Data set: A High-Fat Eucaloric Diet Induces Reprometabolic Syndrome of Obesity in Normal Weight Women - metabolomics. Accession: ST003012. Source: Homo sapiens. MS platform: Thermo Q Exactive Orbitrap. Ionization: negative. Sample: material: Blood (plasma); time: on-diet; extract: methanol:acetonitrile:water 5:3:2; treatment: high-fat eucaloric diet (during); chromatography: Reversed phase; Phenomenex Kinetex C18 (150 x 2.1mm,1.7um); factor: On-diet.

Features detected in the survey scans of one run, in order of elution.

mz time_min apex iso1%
614.359 2.95 8.0e4 -
723.498 2.96 2.6e5 47
127.014 2.96 1.1e5 -
473.385 2.96 1.1e5 -
117.027 2.96 1.1e5 -
340.203 2.96 8.4e4 -
66.016 2.96 7.0e4 -
228.108 2.96 6.8e4 -
178.081 2.96 6.6e4 -
765.527 2.97 2.5e5 -
777.564 2.97 1.7e5 -
329.288 2.97 1.5e5 -
117.931 2.97 1.5e5 -
217.120 2.97 1.3e5 -
280.095 2.97 1.1e5 -
318.122 2.97 1.1e5 -
337.236 2.97 1.6e5 -
92.013 2.97 7.9e4 -
392.284 2.97 7.2e4 -
323.221 2.98 3.4e5 -
315.254 2.98 1.8e5 -
312.172 2.98 1.7e5 -
65.060 2.98 1.5e5 -
729.626 2.98 1.1e5 -
253.217 2.98 1.0e5 -
346.154 2.98 9.2e4 -
89.023 2.98 8.8e4 -
537.489 2.99 3.1e5 44
180.033 2.99 2.0e5 -
367.262 2.99 1.8e5 -
417.341 2.99 1.8e5 -
152.045 2.99 2.6e5 -
128.034 2.99 1.5e5 -
332.138 2.99 1.5e5 -
185.070 2.99 9.9e4 -
100.003 2.99 9.7e4 -
187.081 3.00 2.8e5 -
189.089 3.00 2.7e5 -
151.061 3.00 2.5e5 -
241.084 3.00 2.4e5 -
226.073 3.00 2.1e5 -
231.100 3.00 1.7e5 -
164.057 3.00 1.7e5 -
267.111 3.00 1.7e5 -
218.068 3.00 1.6e5 -
232.084 3.00 1.5e5 -
861.550 3.00 1.2e5 -
106.010 3.00 1.1e5 -
231.088 3.00 1.0e5 -
211.098 3.00 9.4e4 -
189.097 3.00 9.3e4 -
139.069 3.00 8.3e4 -
273.111 3.00 8.1e4 -
297.153 3.00 3.1e5 -
748.521 3.00 1.7e5 -
140.939 3.00 1.3e5 -
194.905 3.00 9.6e4 -
116.034 3.00 8.0e4 -
116.941 3.01 7.4e4 -
70.312 3.01 1.7e5 -
400.297 3.01 1.4e5 -
363.252 3.02 1.3e5 -
334.154 3.02 8.3e4 -
885.550 3.02 3.4e5 57
349.236 3.02 2.8e5 -
750.545 3.02 2.3e5 -
389.284 3.02 9.5e4 -
84.725 3.02 9.4e4 -
232.120 3.02 7.3e4 -
106.028 3.03 1.0e5 -
110.023 3.03 8.5e4 -
66.016 3.03 8.2e4 -
217.120 3.04 8.9e4 -
240.108 3.04 8.8e4 -
294.148 3.04 8.1e4 -
137.034 3.04 3.1e5 -
179.057 3.04 2.9e5 -
84.019 3.04 1.5e5 -
206.068 3.04 1.1e5 -
246.100 3.04 1.1e5 -
133.998 3.04 1.1e5 -
198.042 3.04 1.1e5 -
176.065 3.04 1.0e5 -
113.071 3.04 9.6e4 -
318.122 3.04 9.4e4 -
130.027 3.04 8.2e4 -
265.148 3.05 2.6e5 -
116.961 3.05 1.3e5 -
673.482 3.05 1.0e5 -
74.023 3.05 1.0e5 -
340.203 3.05 9.8e4 -
124.998 3.06 1.1e5 -
612.386 3.06 9.1e4 -
534.354 3.06 1.1e5 -
724.501 3.07 1.2e5 -
375.269 3.07 9.1e4 -
144.030 3.07 8.4e4 -
124.058 3.07 8.2e4 -
141.066 3.07 6.6e4 -
278.116 3.07 3.5e5 -
